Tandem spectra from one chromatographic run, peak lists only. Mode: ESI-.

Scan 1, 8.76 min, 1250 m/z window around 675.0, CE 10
strong (>30%): 183.02 99.93 174.96 368.99 297.16 112.99 169.00 130.97 451.27 184.01 116.93 311.18 146.97
medium (5-30%): 519.16 138.95 125.10 218.99 304.92 325.19 136.95 118.94 96.97 216.93 243.89 248.09 100.93 129.98 529.96

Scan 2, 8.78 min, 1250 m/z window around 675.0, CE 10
strong (>30%): 183.02 99.93 174.96 297.16 368.99 168.99 112.99 130.97 184.01 451.27 116.93 311.18
medium (5-30%): 146.97 138.95 519.16 304.92 218.99 325.19 248.09 118.94 125.10 100.93 96.97 243.89 225.88 216.93 529.96 242.95

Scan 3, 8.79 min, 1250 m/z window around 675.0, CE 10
strong (>30%): 183.02 99.93 174.96 297.16 368.99 168.99 112.99 130.97 184.01 311.18 116.93
medium (5-30%): 146.97 519.16 138.95 218.99 304.92 248.09 325.19 96.97 118.94 136.95 243.89 529.96 100.93 216.93 79.96 225.88 115.93

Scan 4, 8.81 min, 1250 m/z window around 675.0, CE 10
strong (>30%): 183.02 99.93 174.96 368.99 297.16 168.99 112.99 130.97 184.01 116.93 311.18 146.97
medium (5-30%): 138.95 519.16 304.92 218.99 325.19 136.95 248.09 96.97 216.93 118.94 529.96 243.89 79.96 242.95 225.88 198.92

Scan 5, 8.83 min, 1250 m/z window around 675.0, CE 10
strong (>30%): 183.02 99.93 174.96 368.99 297.16 168.99 112.99 130.97 184.01 311.18 146.97 116.93 519.16
medium (5-30%): 138.95 218.99 325.19 304.92 248.09 96.97 118.94 243.89 136.95 216.93 529.96 100.93 79.96 147.90 115.93

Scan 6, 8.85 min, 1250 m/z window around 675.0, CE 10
strong (>30%): 183.02 99.93 174.96 368.99 297.16 112.99 168.99 184.01 130.97 311.18 146.97 519.16 116.93
medium (5-30%): 138.95 325.19 304.92 118.94 136.95 218.99 96.96 248.09 243.89 100.93 529.96 79.96 225.88 242.95 198.92

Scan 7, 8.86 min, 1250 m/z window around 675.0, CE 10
strong (>30%): 99.93 183.02 174.96 368.99 297.16 168.99 112.99 130.97 184.01 311.18 146.97 116.93 519.17
medium (5-30%): 138.95 325.19 304.92 218.99 118.94 96.97 248.09 136.95 529.96 243.89 216.93 79.96 100.93 198.92 225.88

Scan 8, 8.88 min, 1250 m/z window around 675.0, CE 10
strong (>30%): 183.02 99.93 174.96 297.16 368.99 169.00 112.99 130.97 184.01 311.18 146.97 116.93 519.17 138.95
medium (5-30%): 325.19 96.97 218.99 248.09 136.95 304.92 118.94 100.93 216.93 79.96 529.96 243.89 86.98 198.92

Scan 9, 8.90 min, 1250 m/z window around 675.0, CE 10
strong (>30%): 99.93 174.96 183.02 297.16 368.99 112.99 169.00 184.01 130.97 311.18 116.93 146.97 96.97 519.16 325.20
medium (5-30%): 138.95 218.99 304.92 248.09 118.94 243.89 216.93 529.96 136.94 100.93 294.15 115.93 79.96

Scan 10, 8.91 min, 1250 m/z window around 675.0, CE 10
strong (>30%): 174.96 183.02 99.93 368.99 297.16 112.99 168.99 184.01 130.97 311.18 116.93 146.97 519.16 96.96 138.95
medium (5-30%): 325.19 218.99 304.92 136.95 248.09 118.94 294.15 243.89 216.93 100.93 529.96 79.96 86.98

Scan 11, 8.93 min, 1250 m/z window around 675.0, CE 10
strong (>30%): 183.02 99.93 174.96 368.99 297.16 168.99 112.99 130.97 184.01 311.18 116.93 146.97 519.16 138.95 96.96
medium (5-30%): 325.19 304.92 218.99 248.09 118.94 136.95 294.15 100.93 79.96 119.06 225.88 529.96 243.89

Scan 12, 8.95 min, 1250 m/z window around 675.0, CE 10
strong (>30%): 99.93 183.02 174.96 368.99 297.16 112.99 168.99 184.01 130.97 311.18 146.97 116.93 495.30 519.17
medium (5-30%): 138.95 325.19 96.97 304.92 218.99 136.95 248.09 125.10 118.94 100.93 242.95 529.96 216.93 243.89

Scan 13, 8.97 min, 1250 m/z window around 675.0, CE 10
strong (>30%): 99.93 174.96 183.02 368.99 297.16 168.99 112.99 184.01 130.97 311.18 495.30 116.93 146.97 519.16
medium (5-30%): 526.18 325.19 138.95 96.97 304.92 218.99 248.09 192.05 118.94 136.95 125.10 100.93 529.96 243.89

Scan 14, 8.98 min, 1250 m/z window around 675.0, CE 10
strong (>30%): 174.96 99.93 183.02 368.99 297.16 168.99 112.99 184.01 130.97 311.18 526.18 116.93 519.16 146.97 138.95 218.99
medium (5-30%): 325.19 192.05 304.92 495.30 248.09 96.96 136.95 529.96 118.94 216.93 79.96 243.89

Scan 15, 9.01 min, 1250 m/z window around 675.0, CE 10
strong (>30%): 99.93 174.96 183.02 297.16 368.99 169.00 112.99 130.97 184.01 311.18 116.93 146.97 519.16
medium (5-30%): 138.95 218.99 325.19 248.09 304.92 96.97 118.94 136.95 243.89 100.93 216.93 526.18 79.96 529.96 115.93

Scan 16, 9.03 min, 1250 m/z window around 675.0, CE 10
strong (>30%): 183.02 99.93 174.96 368.99 297.16 168.99 112.99 184.01 130.97 311.18 116.93 146.97 519.17
medium (5-30%): 325.19 218.99 138.95 248.09 304.92 118.94 136.95 96.97 243.89 100.93 216.93 115.93 119.05 298.17 79.96

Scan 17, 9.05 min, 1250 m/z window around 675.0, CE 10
strong (>30%): 183.02 99.93 174.96 368.99 297.16 168.99 112.99 184.01 130.97 311.18 519.16 146.97 116.93
medium (5-30%): 325.19 138.95 218.99 304.92 248.09 100.93 96.97 136.95 118.94 79.96 243.89 216.93 529.96 115.93 198.92

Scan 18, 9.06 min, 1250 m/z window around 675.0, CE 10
strong (>30%): 183.02 99.93 174.96 297.16 368.99 168.99 112.99 184.01 130.97 311.18 146.97 519.16 116.93 325.19
medium (5-30%): 138.95 218.99 304.92 248.09 96.96 136.95 79.96 216.93 118.94 100.93 243.89 529.96 225.88 129.98

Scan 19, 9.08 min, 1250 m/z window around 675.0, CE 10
strong (>30%): 99.93 183.02 174.96 297.16 368.99 169.00 112.99 184.01 130.97 311.18 116.93 146.97 519.17 218.99 325.19
medium (5-30%): 138.95 248.09 304.92 136.95 96.97 118.94 100.93 243.89 529.96 216.93 79.96 129.98 115.93

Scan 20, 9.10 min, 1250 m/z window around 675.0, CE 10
strong (>30%): 183.02 99.93 174.96 297.16 368.99 169.00 112.99 184.01 130.97 311.18 116.93 519.17 146.97
medium (5-30%): 325.19 138.95 218.99 248.09 304.92 96.97 136.95 118.94 100.93 79.96 119.06 529.96 198.92 243.89 298.16

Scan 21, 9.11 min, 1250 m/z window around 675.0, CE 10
strong (>30%): 183.02 174.96 99.93 368.99 297.16 168.99 112.99 184.01 311.18 130.97 146.97 519.16 116.93 325.19
medium (5-30%): 138.95 304.92 218.99 248.09 136.95 118.94 100.93 96.97 79.96 243.89 216.93 529.96 298.16 129.98

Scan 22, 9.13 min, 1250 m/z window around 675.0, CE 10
strong (>30%): 99.93 174.96 183.02 297.16 368.99 169.00 112.99 184.01 311.18 130.97 146.97 519.16 116.93 325.19
medium (5-30%): 218.99 138.95 304.92 248.09 539.32 96.97 136.95 115.93 118.94 100.93 529.96 79.96 298.16 242.95

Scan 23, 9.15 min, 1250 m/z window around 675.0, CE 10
strong (>30%): 183.02 99.93 174.96 368.99 297.16 168.99 112.99 184.01 130.97 311.18 146.97 116.93 519.16 325.19
medium (5-30%): 539.32 218.99 138.95 304.92 248.09 96.97 529.96 118.94 100.93 115.93 243.89 79.96 298.16 119.06

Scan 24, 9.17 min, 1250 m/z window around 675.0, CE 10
strong (>30%): 183.02 99.93 174.96 368.99 297.16 168.99 112.99 184.01 130.97 311.18 146.97 519.17 116.93 325.20
medium (5-30%): 218.99 138.95 304.92 248.09 136.95 96.97 118.94 529.96 100.93 539.33 79.96 216.93 298.17 115.93

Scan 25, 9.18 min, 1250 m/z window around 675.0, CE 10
strong (>30%): 183.02 99.93 174.96 297.16 368.99 169.00 112.99 184.01 311.18 130.97 146.97 519.16 116.93 325.19
medium (5-30%): 218.99 248.09 138.95 304.92 96.97 79.96 118.94 136.95 100.93 216.93 115.93 529.97 243.89 298.16

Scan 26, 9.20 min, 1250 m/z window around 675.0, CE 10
strong (>30%): 183.02 99.93 174.96 368.99 297.16 168.99 112.99 184.01 311.18 130.97 146.97 116.93 325.19 519.16
medium (5-30%): 138.95 218.99 248.09 304.92 96.97 118.94 79.96 529.96 216.93 100.93 243.89 115.93 129.98 298.17

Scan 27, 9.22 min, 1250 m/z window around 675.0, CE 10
strong (>30%): 183.02 99.93 297.16 368.99 174.96 168.99 112.99 184.01 130.97 311.18 519.16 325.19 146.97 116.93
medium (5-30%): 218.99 248.09 138.95 304.92 96.96 237.11 136.95 100.93 118.94 119.06 529.96 216.93 79.96 243.89

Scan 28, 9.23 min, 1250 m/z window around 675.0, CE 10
strong (>30%): 183.02 99.93 174.96 368.99 297.16 169.00 112.99 184.01 311.18 130.97 519.17 116.93 146.97 325.19
medium (5-30%): 138.95 218.99 248.09 304.92 96.97 118.94 529.96 216.93 100.93 237.12 79.96 115.93 119.06 298.16

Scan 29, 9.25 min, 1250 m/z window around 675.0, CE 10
strong (>30%): 183.02 99.93 174.96 297.16 368.99 168.99 112.99 184.01 311.18 130.97 519.16 146.97 116.93 325.19
medium (5-30%): 248.09 218.99 138.95 96.97 304.92 136.95 118.94 100.93 79.96 529.96 243.89 115.93 216.93 298.16

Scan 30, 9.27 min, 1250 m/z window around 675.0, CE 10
strong (>30%): 183.02 99.93 174.96 297.16 368.99 168.99 112.99 184.01 311.18 130.97 519.16 146.97 116.93
medium (5-30%): 325.19 218.99 248.09 138.95 304.92 96.96 136.95 118.94 79.96 100.93 119.06 529.96 216.93 129.98 243.89

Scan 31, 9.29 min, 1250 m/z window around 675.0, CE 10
strong (>30%): 183.02 99.93 174.96 368.99 297.16 169.00 112.99 184.01 311.18 130.97 519.16 325.19 146.97 116.93
medium (5-30%): 138.95 248.09 304.92 218.99 136.95 96.96 118.94 100.93 79.96 529.96 216.93 243.89 119.05 298.16

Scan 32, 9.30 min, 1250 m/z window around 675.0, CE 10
strong (>30%): 183.02 99.93 174.96 368.99 297.16 169.00 112.99 184.01 311.18 130.97 519.16 325.19 146.97
medium (5-30%): 116.93 218.99 583.35 248.09 304.92 138.95 96.97 118.94 529.96 100.93 79.96 243.89 129.98 115.93 225.88

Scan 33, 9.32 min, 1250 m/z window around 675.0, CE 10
strong (>30%): 183.02 99.93 368.99 174.96 297.16 168.99 112.99 184.01 311.18 130.97 519.16 146.97 325.19 116.93
medium (5-30%): 218.99 248.09 583.35 138.95 304.92 96.97 100.93 79.96 118.94 529.96 136.95 115.93 119.06 298.16

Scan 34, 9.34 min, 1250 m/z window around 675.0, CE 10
strong (>30%): 183.02 99.93 174.96 368.99 297.16 169.00 112.99 311.18 184.01 130.97 146.97 325.19 519.16 116.93
medium (5-30%): 218.99 138.95 304.92 248.09 136.95 529.96 100.93 118.94 79.96 96.96 216.93 184.03 119.06 115.93

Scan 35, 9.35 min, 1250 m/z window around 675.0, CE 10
strong (>30%): 183.02 99.93 174.96 297.16 368.99 169.00 112.99 184.01 311.18 130.97 519.16 325.19 116.93
medium (5-30%): 146.97 218.99 248.09 138.95 304.92 96.97 100.93 136.95 529.96 118.94 115.93 119.06 79.96 298.16 129.98

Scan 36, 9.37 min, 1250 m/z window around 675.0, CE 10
strong (>30%): 183.02 99.93 174.96 297.16 368.99 168.99 112.99 184.01 311.18 130.97 519.16 325.20 116.93 146.97
medium (5-30%): 218.99 304.92 248.09 138.95 96.96 79.96 136.95 529.96 100.93 129.98 118.94 119.05 298.16 216.93

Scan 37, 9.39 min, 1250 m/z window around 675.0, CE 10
strong (>30%): 183.02 99.93 174.96 368.99 297.16 168.99 112.99 184.01 311.18 130.97 519.16 146.97 325.19 116.93
medium (5-30%): 248.09 218.99 138.95 304.92 79.96 529.96 96.97 100.93 298.16 115.93 118.94 136.95 119.05 216.93

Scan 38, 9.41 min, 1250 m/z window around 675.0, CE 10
strong (>30%): 183.02 99.93 174.96 368.99 297.16 169.00 112.99 184.01 311.18 130.97 519.17 146.97 325.19
medium (5-30%): 116.93 218.99 138.95 248.09 96.97 304.92 118.94 136.95 119.05 79.96 529.96 115.93 216.93 100.93 129.98

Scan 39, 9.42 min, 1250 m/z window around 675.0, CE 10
strong (>30%): 183.02 99.93 297.16 368.99 174.96 169.00 112.99 184.01 311.18 130.97 519.16 325.19 116.93
medium (5-30%): 146.97 138.95 218.99 304.92 96.97 248.09 136.95 79.96 118.94 529.96 298.17 119.06 100.93 129.98 115.93

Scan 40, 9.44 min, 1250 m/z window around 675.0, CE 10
strong (>30%): 183.02 99.93 368.99 174.96 297.16 168.99 112.99 184.01 311.18 130.97 519.17 325.20 116.93
medium (5-30%): 146.97 218.99 138.95 248.09 304.92 96.97 79.96 136.95 100.93 298.16 529.96 118.94 119.06 243.89 129.98

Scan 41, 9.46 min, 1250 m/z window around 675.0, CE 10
strong (>30%): 183.02 99.93 368.99 174.96 297.16 169.00 112.99 311.18 184.01 130.97 325.19 519.17 116.93 146.97
medium (5-30%): 218.99 248.09 138.95 627.38 304.92 96.97 118.94 100.93 136.95 79.96 119.05 529.96 115.93 298.16

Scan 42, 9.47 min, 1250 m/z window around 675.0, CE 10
strong (>30%): 183.02 99.93 368.99 297.16 174.96 168.99 112.99 184.01 311.18 130.97 325.19 519.16 146.97 116.93
medium (5-30%): 218.99 304.92 96.97 138.95 248.09 627.38 136.95 529.96 79.96 118.94 119.06 100.93 298.16 197.03

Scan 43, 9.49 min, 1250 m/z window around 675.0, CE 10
strong (>30%): 183.02 99.93 174.96 297.16 368.99 168.99 112.99 184.01 311.18 130.97 519.16 325.19 146.97
medium (5-30%): 116.93 218.99 138.95 197.03 248.09 96.97 304.92 100.93 136.95 529.96 79.96 118.94 119.06 298.17 115.93

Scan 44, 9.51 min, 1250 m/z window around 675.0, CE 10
strong (>30%): 183.02 99.93 368.99 174.96 297.16 168.99 112.99 184.01 311.18 130.97 519.16 325.19 146.97 116.93
medium (5-30%): 248.09 218.99 304.92 138.95 96.97 197.03 100.94 118.94 136.95 119.06 529.96 79.96 298.16 242.95

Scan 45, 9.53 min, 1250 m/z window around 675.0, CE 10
strong (>30%): 183.02 99.93 368.99 174.96 297.16 168.99 112.99 311.18 184.01 130.97 519.17 146.97 116.93
medium (5-30%): 325.19 248.09 218.99 138.95 304.92 96.97 119.06 100.93 118.94 529.96 136.95 79.96 298.17 216.93 197.03

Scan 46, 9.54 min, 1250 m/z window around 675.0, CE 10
strong (>30%): 183.02 174.96 99.93 368.99 297.16 169.00 112.99 184.01 311.18 130.97 519.17 325.19 146.97
medium (5-30%): 116.93 218.99 248.09 138.95 304.92 96.97 100.93 118.94 79.96 529.96 136.95 129.98 115.93 119.05 298.16

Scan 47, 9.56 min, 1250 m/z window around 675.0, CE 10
strong (>30%): 183.02 99.93 368.99 174.96 297.16 169.00 112.99 184.01 311.18 130.97 519.16 325.19 146.97 116.93
medium (5-30%): 248.09 218.99 96.96 138.95 304.92 79.96 136.95 100.93 529.96 119.06 118.94 129.98 115.93 298.17

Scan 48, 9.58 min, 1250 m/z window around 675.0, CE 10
strong (>30%): 183.02 99.93 368.99 174.96 297.16 169.00 184.01 112.99 311.18 130.97 519.16 325.19
medium (5-30%): 116.93 146.97 218.99 248.09 304.92 96.97 138.95 100.93 118.94 529.96 119.06 79.96 115.93 298.16 129.98 242.95

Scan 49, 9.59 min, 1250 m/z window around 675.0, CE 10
strong (>30%): 183.02 368.99 174.96 99.93 297.16 168.99 112.99 311.18 184.01 130.97 519.17 325.19
medium (5-30%): 146.97 116.93 96.97 218.99 248.09 138.95 304.92 100.93 118.94 529.96 119.06 79.96 115.93 129.98 136.95 298.16

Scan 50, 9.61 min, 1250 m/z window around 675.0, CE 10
strong (>30%): 183.02 99.93 174.96 368.99 297.16 168.99 112.99 311.18 184.01 130.97 325.19 519.16
medium (5-30%): 116.93 146.97 218.99 248.09 96.97 138.95 304.92 529.96 118.95 115.93 79.96 119.06 671.40 100.93 136.95 298.16

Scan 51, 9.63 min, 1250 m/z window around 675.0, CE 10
strong (>30%): 183.02 368.99 99.93 174.96 297.16 169.00 112.99 311.18 184.01 130.97 325.19 519.17 146.97 116.93
medium (5-30%): 218.99 248.09 304.92 96.96 138.95 242.19 119.06 100.93 529.96 115.93 79.96 118.94 136.95 443.18

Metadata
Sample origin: Homo sapiens
Acquired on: Waters Xevo-G2-S
Study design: T cells from a healthy donor were either left untransduced or transduced with a PTPRD-based CAR, then expanded for 9 days. Intracellular metabolites were profiled by untargeted LC-MS to compare the metabolism of CAR T-cells with untransduced T-cells.
Run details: clinical group: healthy donor; genotype: untransduced (no CAR); extract: 80% methanol; medium: TexMACS with IL-7, IL-15 and 3% human serum; material: T cells
Data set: Metabolomic analysis of CAR T-cells and untransduced T-cells from healthy donor
